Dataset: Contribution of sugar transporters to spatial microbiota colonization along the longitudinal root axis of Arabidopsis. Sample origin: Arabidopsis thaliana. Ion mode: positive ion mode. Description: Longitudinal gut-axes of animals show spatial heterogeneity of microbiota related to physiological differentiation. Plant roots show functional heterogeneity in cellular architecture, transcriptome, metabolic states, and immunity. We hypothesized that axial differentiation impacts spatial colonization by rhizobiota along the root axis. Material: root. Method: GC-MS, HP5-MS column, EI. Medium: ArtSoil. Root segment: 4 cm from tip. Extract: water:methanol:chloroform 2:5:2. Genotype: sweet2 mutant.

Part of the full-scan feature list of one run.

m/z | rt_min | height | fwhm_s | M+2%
114.0 | 11.20 | 2.2e3 | 2 | -
143.0 | 11.22 | 3.0e3 | 3 | -
176.0 | 11.23 | 3.8e3 | 2 | -
128.0 | 11.23 | 1.9e3 | 4 | -
348.1 | 11.23 | 1.6e3 | 2 | -
222.9 | 11.23 | 1.1e3 | 2 | -
163.1 | 11.24 | 2.7e3 | 2 | -
172.0 | 11.24 | 2.3e3 | 2 | -
293.0 | 11.24 | 1.4e3 | 2 | -
144.0 | 11.24 | 1.1e3 | 5 | -
117.0 | 11.25 | 8.1e3 | 3 | 20
306.1 | 11.25 | 4.7e3 | 2 | 17
216.0 | 11.25 | 4.6e3 | 2 | -
101.0 | 11.25 | 4.0e3 | 2 | -
292.1 | 11.25 | 3.6e3 | 1 | -
189.1 | 11.25 | 3.3e3 | 2 | -
334.1 | 11.25 | 3.0e3 | 2 | 17
132.0 | 11.25 | 2.9e3 | 2 | -
70.0 | 11.25 | 2.9e3 | 3 | -
115.0 | 11.25 | 2.5e3 | 3 | -
190.0 | 11.25 | 2.2e3 | 2 | -
245.0 | 11.25 | 2.0e3 | 2 | -
221.0 | 11.25 | 1.7e3 | 2 | -
205.0 | 11.25 | 1.5e3 | 2 | -
142.0 | 11.25 | 2.5e3 | 2 | -
102.0 | 11.25 | 2.1e3 | 2 | -
349.1 | 11.25 | 1.8e3 | 2 | -
160.0 | 11.25 | 1.7e3 | 2 | -
244.0 | 11.25 | 1.6e3 | 2 | -
116.0 | 11.25 | 1.6e3 | 4 | -
135.0 | 11.25 | 1.5e3 | 3 | -
246.0 | 11.25 | 1.1e3 | 2 | -
133.0 | 11.25 | 7.3e3 | 3 | -
130.0 | 11.25 | 3.5e3 | 5 | -
72.1 | 11.27 | 4.0e3 | 4 | -
154.0 | 11.27 | 2.9e3 | 2 | -
112.0 | 11.27 | 1.9e3 | 2 | -
86.0 | 11.27 | 1.8e3 | 3 | -
273.1 | 11.27 | 1.8e3 | 2 | -
93.8 | 11.27 | 1.0e3 | 2 | -
121.5 | 11.27 | 5.5e3 | 2 | -
140.0 | 11.27 | 4.2e3 | 2 | -
214.0 | 11.27 | 2.0e3 | 2 | -
228.1 | 11.27 | 1.9e3 | 2 | -
113.0 | 11.27 | 1.8e3 | 3 | -
141.0 | 11.27 | 1.5e3 | 3 | -
129.0 | 11.27 | 2.5e3 | 6 | -
93.4 | 11.27 | 1.3e3 | 1 | -
170.0 | 11.27 | 1.1e3 | 3 | -
96.0 | 11.28 | 2.2e3 | 2 | -
222.0 | 11.28 | 1.3e3 | 2 | -
238.0 | 11.28 | 1.3e3 | 1 | -
171.0 | 11.28 | 1.3e3 | 2 | -
237.1 | 11.28 | 2.4e3 | 2 | -
146.0 | 11.28 | 3.4e3 | 2 | -
61.0 | 11.28 | 2.6e3 | 2 | -
283.1 | 11.28 | 1.9e3 | 2 | 15
276.1 | 11.29 | 4.9e3 | 1 | 15
186.0 | 11.29 | 4.8e3 | 2 | -
297.1 | 11.29 | 2.1e3 | 2 | -
201.0 | 11.29 | 1.5e3 | 2 | -
173.0 | 11.29 | 1.4e3 | 2 | -
82.0 | 11.29 | 1.1e3 | 3 | -
248.0 | 11.29 | 1.9e3 | 2 | -
224.0 | 11.29 | 1.5e3 | 2 | -
145.0 | 11.29 | 1.1e3 | 2 | -
198.0 | 11.29 | 1.5e3 | 2 | -
254.0 | 11.29 | 1.2e3 | 2 | -
142.0 | 11.32 | 2.1e3 | 2 | -
86.0 | 11.33 | 3.8e3 | 2 | -
100.0 | 11.33 | 2.6e3 | 2 | -
221.0 | 11.33 | 1.1e3 | 2 | -
144.1 | 11.33 | 1.1e3 | 2 | -
143.0 | 11.33 | 2.4e3 | 2 | -
246.1 | 11.33 | 2.3e3 | 2 | -
172.0 | 11.33 | 1.8e3 | 2 | -
216.0 | 11.33 | 2.4e3 | 2 | -
71.1 | 11.34 | 3.3e3 | 5 | -
258.0 | 11.36 | 1.6e3 | 2 | -
110.0 | 11.38 | 1.7e3 | 2 | -
381.1 | 11.38 | 1.2e3 | 1 | -
125.0 | 11.38 | 1.1e3 | 2 | -
132.0 | 11.39 | 6.0e3 | 2 | -
158.1 | 11.39 | 3.1e3 | 2 | -
144.0 | 11.39 | 2.1e3 | 2 | -
61.0 | 11.39 | 2.0e3 | 2 | -
257.1 | 11.39 | 1.6e3 | 2 | -
139.1 | 11.39 | 8.9e3 | 2 | 25
109.1 | 11.39 | 7.9e3 | 2 | -
216.1 | 11.39 | 6.6e3 | 2 | -
113.0 | 11.39 | 3.6e3 | 2 | -
95.1 | 11.39 | 3.6e3 | 2 | -
85.1 | 11.39 | 3.4e3 | 5 | -
96.1 | 11.39 | 3.2e3 | 2 | -
201.1 | 11.39 | 3.2e3 | 2 | 11
129.0 | 11.39 | 2.8e3 | 2 | -
116.0 | 11.39 | 2.8e3 | 2 | -
145.0 | 11.39 | 1.7e3 | 2 | -
185.0 | 11.39 | 1.7e3 | 3 | -
82.0 | 11.39 | 1.4e3 | 2 | -
217.1 | 11.39 | 4.6e3 | 2 | -
72.0 | 11.39 | 3.3e3 | 2 | -
228.1 | 11.39 | 1.7e3 | 2 | -
121.0 | 11.39 | 1.4e3 | 2 | -
114.0 | 11.39 | 1.0e3 | 2 | -
87.0 | 11.40 | 3.0e3 | 2 | -
171.0 | 11.40 | 2.0e3 | 2 | -
314.1 | 11.40 | 5.2e3 | 2 | 16
206.0 | 11.41 | 1.7e3 | 2 | -
66.0 | 11.43 | 6.6e3 | 115 | -
107.0 | 11.45 | 2.0e3 | 4 | -
247.1 | 11.46 | 4.6e3 | 2 | 17
191.1 | 11.46 | 4.2e3 | 2 | -
221.1 | 11.46 | 3.2e3 | 2 | -
205.1 | 11.46 | 2.7e3 | 2 | -
128.0 | 11.46 | 2.6e3 | 2 | -
124.0 | 11.46 | 1.8e3 | 2 | -
116.0 | 11.46 | 1.7e3 | 2 | -
135.0 | 11.46 | 1.6e3 | 3 | -
145.0 | 11.46 | 1.2e3 | 2 | -
206.0 | 11.46 | 1.1e3 | 2 | -
207.1 | 11.46 | 7.9e3 | 3 | -
175.1 | 11.46 | 3.8e3 | 2 | -
115.0 | 11.46 | 3.1e3 | 3 | -
129.0 | 11.46 | 3.0e3 | 2 | -
151.0 | 11.46 | 2.3e3 | 2 | -
235.1 | 11.46 | 2.1e3 | 2 | -
233.1 | 11.46 | 2.0e3 | 2 | -
163.0 | 11.46 | 1.5e3 | 2 | -
189.0 | 11.46 | 1.4e3 | 2 | -
160.9 | 11.46 | 1.2e3 | 3 | -
91.0 | 11.46 | 3.1e3 | 2 | -
179.0 | 11.46 | 1.9e3 | 2 | -
81.0 | 11.46 | 1.8e3 | 3 | -
177.0 | 11.46 | 1.5e3 | 2 | -
102.0 | 11.46 | 1.1e3 | 3 | -
219.0 | 11.46 | 1.1e3 | 2 | -
88.0 | 11.46 | 1.1e3 | 3 | -
95.0 | 11.47 | 1.4e3 | 3 | -
243.1 | 11.47 | 1.6e3 | 2 | -
120.0 | 11.47 | 1.4e3 | 2 | -
328.0 | 11.51 | 1.4e3 | 1 | -
327.1 | 11.51 | 3.8e3 | 2 | -
179.0 | 11.51 | 1.3e3 | 1 | -
254.0 | 11.51 | 1.1e3 | 2 | -
211.0 | 11.51 | 3.6e3 | 2 | -
93.0 | 11.51 | 1.6e3 | 2 | -
220.0 | 11.53 | 1.4e3 | 2 | -
292.1 | 11.53 | 3.4e3 | 2 | -
205.0 | 11.54 | 1.9e3 | 2 | -
217.1 | 11.54 | 1.8e3 | 2 | -
83.1 | 11.54 | 4.0e3 | 2 | -
231.0 | 11.54 | 2.3e3 | 2 | -
201.0 | 11.55 | 1.3e3 | 2 | -
317.1 | 11.55 | 1.3e3 | 2 | -
192.0 | 11.55 | 1.2e3 | 2 | -
160.0 | 11.55 | 1.1e3 | 2 | -
191.0 | 11.56 | 3.5e3 | 2 | -
228.0 | 11.59 | 1.3e3 | 2 | -
220.0 | 11.60 | 2.6e3 | 1 | -
218.1 | 11.60 | 2.2e3 | 1 | -
243.2 | 11.61 | 5.6e3 | 2 | -
341.9 | 11.62 | 1.9e3 | 1 | -
296.0 | 11.62 | 1.7e3 | 2 | -
295.1 | 11.62 | 5.0e3 | 2 | -
207.0 | 11.63 | 7.5e3 | 2 | 22
341.0 | 11.63 | 4.0e3 | 2 | -
355.0 | 11.63 | 3.0e3 | 2 | -
281.0 | 11.63 | 2.5e3 | 2 | -
356.0 | 11.63 | 1.2e3 | 2 | -
324.9 | 11.63 | 1.2e3 | 2 | -
219.1 | 11.64 | 2.6e3 | 2 | -
267.0 | 11.64 | 1.7e3 | 3 | -
159.0 | 11.65 | 2.2e3 | 2 | -
215.1 | 11.65 | 1.3e3 | 2 | -
83.1 | 11.66 | 3.1e3 | 2 | -
143.0 | 11.66 | 1.2e3 | 4 | -
125.0 | 11.66 | 1.1e3 | 2 | -
100.0 | 11.68 | 1.4e3 | 3 | -
243.0 | 11.68 | 1.7e3 | 2 | -
244.0 | 11.69 | 2.3e3 | 2 | -
205.0 | 11.69 | 2.1e3 | 2 | -
220.1 | 11.69 | 1.7e3 | 2 | -
362.1 | 11.69 | 1.4e3 | 1 | -
292.1 | 11.69 | 3.1e3 | 2 | 15
204.0 | 11.71 | 3.9e3 | 2 | -
160.0 | 11.71 | 1.2e3 | 2 | -
383.2 | 11.73 | 3.2e3 | 2 | 17
201.0 | 11.73 | 2.0e3 | 2 | -
363.1 | 11.73 | 1.3e3 | 2 | -
83.0 | 11.74 | 2.4e3 | 2 | -
169.0 | 11.74 | 1.9e3 | 2 | -
317.1 | 11.74 | 1.1e3 | 2 | -
153.0 | 11.74 | 1.2e3 | 2 | -
313.1 | 11.74 | 1.1e3 | 2 | -
304.0 | 11.76 | 1.3e3 | 2 | -
157.0 | 11.76 | 1.2e3 | 3 | -
257.0 | 11.76 | 1.0e3 | 2 | -
198.0 | 11.76 | 3.0e3 | 2 | -
129.0 | 11.76 | 2.6e3 | 2 | -
288.0 | 11.76 | 1.4e3 | 2 | -
247.0 | 11.76 | 1.1e3 | 2 | -
202.0 | 11.76 | 1.1e3 | 2 | -
156.0 | 11.76 | 2.2e3 | 2 | -
89.0 | 11.76 | 1.5e3 | 3 | -
186.0 | 11.76 | 1.3e3 | 2 | -
235.0 | 11.77 | 1.0e3 | 2 | -
244.0 | 11.78 | 1.4e3 | 2 | -
224.0 | 11.78 | 3.2e3 | 2 | -
243.0 | 11.78 | 1.7e3 | 2 | -
82.0 | 11.78 | 1.2e3 | 3 | -
184.0 | 11.79 | 4.0e3 | 2 | -
259.0 | 11.79 | 1.2e3 | 2 | -
70.0 | 11.79 | 5.0e3 | 2 | -
221.0 | 11.79 | 1.3e3 | 3 | -
142.0 | 11.79 | 1.1e3 | 4 | -
130.0 | 11.79 | 7.3e3 | 2 | -
110.0 | 11.79 | 4.2e3 | 2 | -
118.0 | 11.80 | 1.9e3 | 3 | -
205.0 | 11.80 | 1.4e3 | 3 | -
132.0 | 11.80 | 5.9e3 | 2 | -
116.0 | 11.80 | 1.9e3 | 2 | -
144.1 | 11.80 | 1.9e3 | 2 | -
106.0 | 11.80 | 1.7e3 | 27 | -
65.0 | 11.80 | 1.4e3 | 2 | -
250.1 | 11.81 | 8.0e3 | 2 | -
91.0 | 11.81 | 7.1e3 | 2 | -
84.0 | 11.81 | 6.3e3 | 2 | -
105.0 | 11.81 | 5.8e3 | 2 | -
146.1 | 11.81 | 5.1e3 | 2 | -
103.0 | 11.81 | 5.0e3 | 2 | -
104.0 | 11.81 | 3.6e3 | 2 | -
134.0 | 11.81 | 3.5e3 | 8 | -
102.0 | 11.81 | 3.1e3 | 2 | -
159.0 | 11.81 | 2.0e3 | 2 | -
114.0 | 11.81 | 1.8e3 | 2 | -
158.0 | 11.81 | 1.0e3 | 3 | -
92.0 | 11.81 | 1.4e3 | 3 | -
153.0 | 11.82 | 2.2e3 | 2 | -
83.0 | 11.82 | 1.8e3 | 2 | -
187.0 | 11.82 | 1.3e3 | 2 | -
99.1 | 11.88 | 2.4e3 | 2 | -
71.1 | 11.88 | 7.1e3 | 2 | -
66.9 | 11.88 | 1.6e3 | 46 | -
98.0 | 11.88 | 1.3e3 | 3 | -
112.1 | 11.88 | 1.1e3 | 2 | -
113.0 | 11.88 | 1.8e3 | 3 | -
85.1 | 11.89 | 5.6e3 | 2 | -
177.0 | 11.92 | 1.1e3 | 3 | -
100.0 | 11.92 | 1.3e3 | 4 | -
159.1 | 11.93 | 7.3e3 | 2 | 9
116.0 | 11.93 | 3.5e3 | 2 | -
118.0 | 11.93 | 1.4e3 | 2 | -
143.0 | 11.93 | 1.2e3 | 4 | -
205.1 | 11.93 | 5.3e3 | 2 | -
221.0 | 11.93 | 1.1e3 | 5 | -
306.1 | 11.94 | 6.9e3 | 2 | 15
234.1 | 11.94 | 3.4e3 | 2 | -
191.0 | 11.94 | 1.9e3 | 4 | -
117.0 | 11.94 | 6.5e3 | 2 | -
231.0 | 11.94 | 1.3e3 | 2 | -
235.0 | 11.94 | 1.0e3 | 2 | -
218.0 | 11.95 | 1.5e3 | 3 | -
217.0 | 11.95 | 3.1e3 | 2 | -
373.0 | 11.96 | 1.1e3 | 2 | -
125.0 | 11.97 | 1.6e3 | 1 | -
155.1 | 11.97 | 1.7e3 | 2 | -
363.0 | 11.99 | 1.3e3 | 2 | -
230.0 | 12.02 | 1.3e3 | 2 | -
158.0 | 12.03 | 2.1e3 | 2 | -
157.0 | 12.03 | 6.4e3 | 2 | -
142.0 | 12.03 | 1.0e3 | 2 | -
134.9 | 12.03 | 1.2e3 | 4 | -
183.0 | 12.04 | 1.3e3 | 2 | -
254.0 | 12.04 | 3.5e3 | 2 | -
179.0 | 12.04 | 2.9e3 | 2 | -
209.0 | 12.04 | 1.3e3 | 2 | -
192.9 | 12.04 | 1.3e3 | 2 | -
255.0 | 12.04 | 1.2e3 | 2 | -
164.9 | 12.04 | 1.2e3 | 2 | -
327.1 | 12.04 | 7.0e3 | 2 | 21
211.0 | 12.04 | 3.3e3 | 2 | -
267.0 | 12.05 | 1.5e3 | 2 | -
311.0 | 12.05 | 1.1e3 | 3 | -
244.0 | 12.06 | 1.1e3 | 3 | -
295.1 | 12.07 | 2.8e3 | 2 | -
310.1 | 12.07 | 2.5e3 | 2 | -
217.1 | 12.08 | 3.7e3 | 2 | 17
170.0 | 12.12 | 1.1e3 | 2 | -
142.0 | 12.13 | 2.2e3 | 2 | -
130.0 | 12.17 | 4.7e3 | 2 | -
214.0 | 12.17 | 1.5e3 | 2 | -
204.0 | 12.18 | 6.6e3 | 2 | -
72.0 | 12.18 | 3.3e3 | 2 | -
140.0 | 12.18 | 3.2e3 | 2 | -
115.0 | 12.18 | 2.9e3 | 2 | -
174.0 | 12.18 | 2.9e3 | 2 | -
244.0 | 12.18 | 1.5e3 | 1 | -
99.0 | 12.18 | 1.4e3 | 2 | -
155.0 | 12.18 | 1.3e3 | 3 | -
218.1 | 12.18 | 9.0e3 | 2 | -
100.0 | 12.18 | 8.2e3 | 2 | -
133.0 | 12.18 | 8.1e3 | 2 | -
363.2 | 12.18 | 6.9e3 | 1 | 17
132.0 | 12.18 | 3.3e3 | 2 | -
219.1 | 12.18 | 2.9e3 | 2 | -
221.0 | 12.18 | 2.8e3 | 2 | -
274.1 | 12.18 | 2.7e3 | 2 | -
320.1 | 12.18 | 2.7e3 | 2 | 26
113.0 | 12.18 | 2.5e3 | 2 | -
101.0 | 12.18 | 2.3e3 | 2 | -
114.0 | 12.18 | 2.2e3 | 2 | -
202.0 | 12.18 | 2.0e3 | 2 | -
203.0 | 12.18 | 1.7e3 | 2 | -
159.0 | 12.18 | 1.5e3 | 2 | -
86.0 | 12.18 | 1.4e3 | 3 | -
118.9 | 12.18 | 1.4e3 | 3 | -
220.0 | 12.18 | 1.4e3 | 2 | -
216.0 | 12.18 | 1.3e3 | 2 | -
83.1 | 12.18 | 1.3e3 | 3 | -
135.0 | 12.18 | 1.2e3 | 3 | -
112.0 | 12.18 | 1.2e3 | 2 | -
258.1 | 12.18 | 7.1e3 | 2 | 12
205.0 | 12.18 | 1.8e3 | 2 | -
102.0 | 12.18 | 1.4e3 | 2 | -
98.0 | 12.18 | 1.0e3 | 6 | -
217.1 | 12.19 | 3.2e3 | 2 | -
193.0 | 12.22 | 2.2e3 | 2 | -
223.0 | 12.23 | 2.8e3 | 2 | -
267.0 | 12.23 | 4.2e3 | 2 | 22
262.1 | 12.23 | 3.7e3 | 2 | -
263.1 | 12.23 | 1.5e3 | 2 | -
282.0 | 12.23 | 1.2e3 | 2 | -
116.0 | 12.25 | 1.7e3 | 2 | -
129.0 | 12.25 | 2.9e3 | 2 | -
217.1 | 12.25 | 2.7e3 | 2 | -
81.0 | 12.27 | 1.2e3 | 3 | -
185.1 | 12.27 | 2.4e3 | 2 | -
80.0 | 12.27 | 2.1e3 | 59 | -
218.1 | 12.28 | 6.5e3 | 2 | 8
61.0 | 12.28 | 4.5e3 | 2 | -
192.1 | 12.28 | 4.1e3 | 2 | -
138.1 | 12.28 | 2.5e3 | 2 | -
83.0 | 12.28 | 2.2e3 | 2 | -
108.0 | 12.28 | 1.7e3 | 2 | -
94.0 | 12.28 | 1.4e3 | 2 | -
170.0 | 12.28 | 1.2e3 | 3 | -
96.0 | 12.28 | 6.3e3 | 2 | -
110.0 | 12.28 | 2.3e3 | 2 | -
82.0 | 12.28 | 1.3e3 | 3 | -
136.0 | 12.28 | 1.0e3 | 2 | -
95.0 | 12.28 | 1.0e3 | 4 | -
231.1 | 12.30 | 2.0e3 | 1 | 15
188.0 | 12.33 | 1.4e3 | 2 | -
175.1 | 12.35 | 2.9e3 | 3 | -
217.0 | 12.35 | 2.3e3 | 2 | -
89.0 | 12.35 | 1.1e3 | 3 | -
204.0 | 12.35 | 2.1e3 | 2 | -
197.0 | 12.35 | 1.7e3 | 2 | -
86.0 | 12.35 | 1.6e3 | 3 | -
176.0 | 12.35 | 1.3e3 | 2 | -
397.2 | 12.37 | 5.7e3 | 2 | 12
110.0 | 12.37 | 1.5e3 | 3 | -
377.1 | 12.37 | 4.5e3 | 2 | 8
84.0 | 12.37 | 1.6e3 | 3 | -
129.0 | 12.38 | 3.3e3 | 2 | -
117.0 | 12.38 | 8.3e3 | 2 | -
257.1 | 12.39 | 8.4e3 | 2 | 13
132.0 | 12.39 | 3.8e3 | 2 | -
145.0 | 12.39 | 2.1e3 | 2 | -
210.9 | 12.41 | 1.2e3 | 2 | -
457.2 | 12.44 | 1.0e3 | 2 | -
214.1 | 12.44 | 2.5e3 | 2 | 10
356.1 | 12.44 | 2.3e3 | 2 | -
252.9 | 12.45 | 1.7e3 | 2 | -
341.0 | 12.46 | 1.8e3 | 2 | -
189.0 | 12.46 | 1.4e3 | 2 | -
221.0 | 12.46 | 4.9e3 | 4 | -
222.0 | 12.46 | 1.4e3 | 2 | -
403.1 | 12.46 | 1.2e3 | 2 | -
591.2 | 12.47 | 1.5e3 | 2 | -
415.0 | 12.47 | 1.3e3 | 3 | -
328.0 | 12.47 | 1.3e3 | 1 | -
207.9 | 12.47 | 1.1e3 | 2 | -
326.1 | 12.47 | 5.1e3 | 2 | -
327.0 | 12.47 | 2.8e3 | 2 | -
414.1 | 12.47 | 1.1e3 | 2 | -
169.0 | 12.48 | 1.1e3 | 2 | -
271.0 | 12.48 | 4.0e3 | 1 | 15
355.1 | 12.50 | 8.4e3 | 2 | 23
400.9 | 12.50 | 2.1e3 | 2 | -
266.9 | 12.50 | 1.1e3 | 2 | -
281.9 | 12.50 | 1.2e3 | 2 | -
245.1 | 12.50 | 4.0e3 | 2 | -
281.0 | 12.50 | 3.1e3 | 4 | -
231.1 | 12.51 | 1.8e3 | 2 | -
246.0 | 12.51 | 1.2e3 | 2 | -
217.0 | 12.55 | 2.1e3 | 3 | -
178.9 | 12.55 | 1.1e3 | 2 | -
156.0 | 12.61 | 1.3e3 | 2 | -
